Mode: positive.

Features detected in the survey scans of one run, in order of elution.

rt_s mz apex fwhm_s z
962 138.979 1.4e1 5 -
962 470.479 1.1e1 5 -
962 171.100 5.2e0 6 -
962 610.621 2.6e1 3 -
962 579.556 2.1e1 5 -
962 577.559 1.7e1 8 -
962 136.023 1.4e1 7 -
962 114.015 9.1e0 7 -
962 698.653 9.1e0 6 -
963 186.979 3.6e1 5 -
963 548.513 2.2e1 9 -
963 661.644 1.2e1 3 -
963 564.547 4.0e1 4 -
963 644.633 2.0e1 4 -
963 715.197 1.8e1 5 -
963 105.958 1.2e1 8 -
963 699.630 7.7e0 7 -
963 703.686 7.2e0 4 -
964 566.569 4.3e1 3 -
964 140.998 3.8e1 6 -
964 676.672 2.5e1 7 -
964 245.878 1.8e1 6 -
964 494.810 1.6e1 7 -
964 583.601 1.5e1 5 -
964 117.961 9.1e0 5 -
965 146.980 3.8e1 4 -
965 182.192 2.2e1 6 -
965 101.009 1.4e1 4 -
965 594.603 3.5e1 10 -
965 526.522 3.0e1 3 -
965 496.484 2.7e1 11 -
965 630.599 2.0e1 5 -
965 157.089 1.1e1 5 -
966 567.567 2.3e1 5 -
966 565.560 2.1e1 4 -
966 692.655 1.0e1 3 -
966 554.563 4.3e1 6 -
966 596.614 2.5e1 5 -
966 100.011 2.4e1 9 -
966 635.612 1.3e1 3 -
